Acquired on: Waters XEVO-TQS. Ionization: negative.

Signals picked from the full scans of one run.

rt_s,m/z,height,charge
177,219.241,2.5e6,-
177,218.921,2.4e6,-
179,212.646,3.0e6,-
179,262.977,1.8e6,-
179,263.042,1.6e6,-
181,175.184,1.6e6,-
184,117.099,1.7e6,-
186,168.908,9.7e6,-
186,169.100,9.2e6,-
186,169.036,8.3e6,-
186,168.652,7.6e6,-
186,168.780,6.7e6,-
186,169.292,5.5e6,-
186,169.356,4.8e6,-
186,169.420,2.8e6,-
186,283.532,1.8e6,-
186,255.421,1.8e6,-
188,168.524,6.4e6,-
188,216.872,3.5e6,-
188,217.064,3.0e6,-
190,216.936,2.6e6,-
190,182.740,2.4e6,-
190,217.256,2.4e6,-
190,95.068,2.0e6,-
194,168.844,1.0e7,-
194,169.164,9.9e6,-
194,169.228,8.8e6,-
194,172.750,4.3e6,-
194,95.132,2.2e6,-
196,218.921,2.9e6,-
196,195.099,1.6e6,-
198,173.198,3.5e6,-
198,217.320,1.7e6,-
198,234.866,1.6e6,-
200,94.428,1.7e6,-
202,155.267,2.1e6,-
204,173.262,3.3e6,-
204,173.134,3.2e6,-
204,172.558,3.1e6,-
204,212.838,2.7e6,-
204,217.384,1.9e6,-
206,219.049,2.8e6,-
206,233.265,1.8e6,-
206,116.971,1.7e6,-
208,172.814,4.0e6,-
208,173.070,3.0e6,-
210,173.006,4.5e6,-
212,217.192,2.0e6,-
214,157.060,1.8e6,-
216,95.004,2.8e6,-
218,155.011,2.6e6,-
220,154.563,1.7e6,-
222,154.627,2.5e6,-
222,283.340,1.9e6,-
224,94.940,2.4e6,-
226,219.177,2.5e6,-
226,94.876,2.3e6,-
228,283.212,1.6e6,-
230,154.691,2.4e6,-
230,98.655,1.7e6,-
235,95.132,2.3e6,-
237,94.684,2.2e6,-
239,169.292,3.0e6,-
239,174.863,1.8e6,-
241,168.972,6.1e6,-
241,168.588,5.0e6,-
241,95.196,2.0e6,-
245,172.430,2.3e6,-
245,95.260,2.1e6,-
247,217.128,3.2e6,-
247,216.552,2.7e6,-
249,219.562,2.1e6,-
251,173.070,4.1e6,-
251,154.883,2.6e6,-
251,232.881,2.3e6,-
251,255.549,1.9e6,-
251,182.932,1.8e6,-
253,283.148,1.9e6,-
253,140.730,1.9e6,-
253,235.186,1.7e6,-
255,233.137,2.6e6,-
259,172.942,4.7e6,-
259,154.819,2.4e6,-
261,94.492,2.9e6,-
261,154.947,2.5e6,-
261,232.817,2.3e6,-
263,172.686,3.9e6,-
263,216.488,1.9e6,-
265,155.075,3.5e6,-
265,170.701,1.8e6,-
267,172.878,4.9e6,-
267,216.616,2.7e6,-
267,154.691,2.6e6,-
273,182.868,2.8e6,-
273,112.808,1.9e6,-
273,113.192,1.9e6,-
275,154.755,2.5e6,-
279,255.357,2.5e6,-
279,233.201,2.0e6,-
279,113.000,1.8e6,-
279,141.307,1.7e6,-
279,112.616,1.6e6,-
281,217.320,2.1e6,-
281,232.689,2.0e6,-
283,155.267,1.8e6,-
283,234.866,1.7e6,-
285,169.420,3.7e6,-
285,241.206,1.6e6,-
288,141.243,1.8e6,-
290,172.494,2.8e6,-
290,232.945,1.7e6,-
292,269.317,1.8e6,-
294,112.872,1.8e6,-
296,154.499,2.3e6,-
296,94.620,2.0e6,-
296,172.366,1.8e6,-
298,140.794,2.6e6,-
298,283.532,1.8e6,-
298,112.936,1.8e6,-
300,141.050,2.4e6,-
300,97.118,1.6e6,-
302,157.253,2.2e6,-
306,282.828,1.8e6,-
308,61.957,2.3e6,-
308,154.883,2.2e6,-
310,255.229,3.2e6,-
312,155.331,1.6e6,-
314,173.134,3.0e6,-
314,219.754,1.7e6,-
316,283.340,2.3e6,-
318,60.228,2.0e6,-
320,170.893,1.8e6,-
322,94.556,3.0e6,-
322,283.532,2.0e6,-
324,233.137,1.7e6,-
326,94.812,2.2e6,-
328,95.068,2.1e6,-
328,233.073,1.9e6,-
330,163.016,2.4e6,-
330,239.285,1.6e6,-
334,219.305,4.0e6,-
334,218.985,3.5e6,-
334,183.188,3.2e6,-
334,174.543,1.6e6,-
336,155.011,2.0e6,-
336,232.945,1.7e6,-
339,236.915,1.8e6,-
341,182.484,2.3e6,-
341,219.562,1.9e6,-
343,94.940,2.3e6,-
343,99.167,2.2e6,-
343,171.277,1.6e6,-
347,156.996,2.1e6,-
347,183.381,1.7e6,-
347,156.804,1.6e6,-
349,213.222,3.5e6,-
351,282.956,2.7e6,-
353,255.037,4.5e6,-
353,162.632,1.7e6,-
353,59.779,1.6e6,-
355,183.124,2.7e6,-
355,95.004,2.3e6,-
355,170.701,1.8e6,-
357,182.676,2.7e6,-
357,112.808,1.8e6,-
357,162.824,1.7e6,-
359,217.320,3.7e6,-
359,233.137,2.5e6,-
359,118.956,1.6e6,-
363,171.085,1.8e6,-
363,156.932,1.7e6,-
363,283.404,1.7e6,-
365,238.900,2.0e6,-
365,241.206,1.8e6,-
365,234.930,1.7e6,-
367,163.144,1.7e6,-
369,234.674,1.7e6,-
371,305.239,1.9e6,-
371,304.855,1.6e6,-
373,255.614,1.8e6,-
373,233.073,1.7e6,-
373,61.829,1.6e6,-
375,219.562,2.2e6,-
377,218.729,5.1e6,-
377,283.532,2.9e6,-
377,94.556,2.2e6,-
377,94.876,2.2e6,-
377,238.772,1.9e6,-
377,113.064,1.7e6,-
377,217.448,1.6e6,-
379,168.395,3.1e6,-
379,234.738,1.8e6,-
379,156.996,1.8e6,-
379,154.563,1.8e6,-
379,171.149,1.6e6,-
381,162.888,1.9e6,-
385,173.006,3.3e6,-
385,95.196,2.0e6,-
385,221.291,1.6e6,-
387,61.893,1.8e6,-
387,94.492,1.6e6,-
389,225.325,2.0e6,-
392,96.669,1.6e6,-
394,213.350,1.8e6,-
394,235.122,1.8e6,-
394,96.925,1.6e6,-
394,173.198,1.6e6,-
398,286.990,2.1e6,-
402,234.866,1.7e6,-
404,113.192,1.9e6,-
406,282.764,2.3e6,-
406,112.808,2.2e6,-
406,113.128,2.0e6,-
406,112.872,1.7e6,-
406,253.052,1.6e6,-
408,234.674,1.9e6,-
408,282.828,1.6e6,-
408,252.988,1.6e6,-
410,254.653,1.8e6,-
410,155.203,1.7e6,-
410,286.926,1.6e6,-
412,216.552,3.4e6,-
412,233.009,1.7e6,-
414,176.849,1.6e6,-
416,213.414,1.9e6,-
416,225.005,1.8e6,-
416,235.058,1.7e6,-
418,62.085,1.9e6,-
420,235.250,2.0e6,-
420,255.678,1.7e6,-
420,281.227,1.6e6,-
420,234.546,1.6e6,-
426,76.687,1.6e6,-
428,172.622,2.6e6,-
428,217.448,1.7e6,-
428,157.253,1.6e6,-
432,234.802,2.4e6,-
434,240.885,2.1e6,-
434,283.532,1.9e6,-
438,212.518,2.9e6,-
438,235.058,2.0e6,-
438,325.217,1.9e6,-
440,169.036,1.3e7,-
440,168.460,8.0e6,-
440,59.972,1.6e6,-
440,97.053,1.6e6,-
443,172.942,2.0e6,-
443,305.239,1.8e6,-
443,156.868,1.7e6,-
443,95.068,1.6e6,-
443,112.616,1.6e6,-
445,261.056,2.4e6,-
445,287.118,1.8e6,-
445,282.764,1.7e6,-
445,155.011,1.7e6,-
447,169.164,1.1e7,-
447,169.292,9.5e6,-
447,213.030,4.9e6,-
447,212.774,4.0e6,-
447,325.153,2.8e6,-
447,212.454,2.5e6,-
447,325.089,2.0e6,-
447,220.074,1.9e6,-
447,162.760,1.9e6,-
447,157.060,1.8e6,-
447,341.097,1.7e6,-
449,213.094,5.4e6,-
449,212.582,4.2e6,-
449,183.381,2.1e6,-
449,94.812,1.9e6,-
449,323.040,1.7e6,-
449,237.107,1.7e6,-
451,183.188,4.6e6,-
451,212.966,4.4e6,-
451,262.401,2.6e6,-
451,220.010,1.9e6,-
451,62.021,1.8e6,-
455,168.716,1.3e7,-
455,168.524,1.1e7,-
455,182.612,3.4e6,-
455,234.674,2.5e6,-
455,236.915,2.0e6,-
455,269.381,1.7e6,-
455,325.473,1.6e6,-
457,168.844,1.4e7,-
457,213.222,4.9e6,-
457,287.310,1.8e6,-
457,204.833,1.6e6,-
457,170.829,1.6e6,-
459,168.972,1.4e7,-
459,94.684,2.0e6,-
459,237.300,1.8e6,-
461,168.588,1.2e7,-
461,168.652,1.1e7,-
461,182.996,5.1e6,-
461,235.186,2.5e6,-
461,285.133,2.2e6,-
461,283.468,2.2e6,-
461,324.897,2.2e6,-
461,238.580,2.1e6,-
461,182.420,1.8e6,-
461,341.225,1.7e6,-
463,212.646,3.8e6,-
463,182.868,3.7e6,-
463,182.484,2.8e6,-
463,154.563,2.4e6,-
465,168.908,1.4e7,-
465,169.228,1.3e7,-
465,169.356,5.6e6,-
465,212.838,4.8e6,-
465,112.680,2.8e6,-
465,271.238,2.1e6,-
465,172.750,1.9e6,-
465,325.345,1.7e6,-
467,112.616,1.8e6,-
467,243.191,1.7e6,-
469,168.780,1.3e7,-
469,183.316,2.7e6,-
469,112.744,2.5e6,-
469,287.118,2.0e6,-
469,223.084,1.8e6,-
469,255.806,1.8e6,-
471,169.100,1.3e7,-
471,237.043,1.8e6,-
471,234.738,1.7e6,-
471,156.740,1.6e6,-
471,170.701,1.6e6,-
471,280.907,1.6e6,-
473,182.548,3.0e6,-
473,162.760,1.6e6,-
475,183.060,3.8e6,-
475,169.420,3.5e6,-
475,61.765,2.8e6,-
475,113.064,2.6e6,-
475,232.753,2.2e6,-
475,219.754,2.2e6,-
475,169.484,2.2e6,-
475,112.808,2.1e6,-
475,232.945,1.8e6,-
477,322.976,1.9e6,-
477,101.024,1.8e6,-
477,280.779,1.6e6,-
479,182.804,3.5e6,-
479,100.960,2.2e6,-
479,232.689,1.9e6,-
479,341.161,1.8e6,-
479,234.290,1.7e6,-
479,284.621,1.7e6,-
479,283.596,1.6e6,-
479,241.270,1.6e6,-
481,213.158,4.9e6,-
481,270.854,2.6e6,-
481,325.153,2.2e6,-
481,187.031,1.9e6,-
481,233.714,1.6e6,-
483,304.983,1.8e6,-
483,220.266,1.7e6,-
483,236.979,1.7e6,-
483,172.686,1.7e6,-
485,255.614,3.7e6,-
485,113.000,2.6e6,-
485,218.537,2.5e6,-
485,112.616,2.1e6,-
485,157.189,2.1e6,-
485,248.890,1.8e6,-
485,173.134,1.6e6,-
487,212.902,5.2e6,-
487,327.074,2.5e6,-
487,112.872,2.5e6,-
487,253.244,1.7e6,-
489,280.907,2.4e6,-
489,253.116,2.0e6,-
489,288.655,1.7e6,-
489,261.249,1.6e6,-
491,182.932,4.8e6,-
491,225.581,2.2e6,-
491,156.932,2.1e6,-
491,289.103,2.0e6,-
491,162.824,1.9e6,-
493,183.252,3.5e6,-
493,157.060,2.0e6,-
493,252.924,1.7e6,-
493,199.070,1.6e6,-
496,241.142,2.4e6,-
496,172.814,2.2e6,-
496,324.833,1.8e6,-
496,253.180,1.7e6,-
496,312.603,1.7e6,-
496,198.942,1.7e6,-
496,269.509,1.6e6,-
498,183.124,2.8e6,-
498,141.371,2.2e6,-
498,253.052,2.1e6,-
498,240.885,1.7e6,-
498,226.926,1.6e6,-
500,182.676,3.9e6,-
502,249.082,1.7e6,-
504,182.740,3.7e6,-
504,234.738,2.7e6,-
504,340.841,2.5e6,-
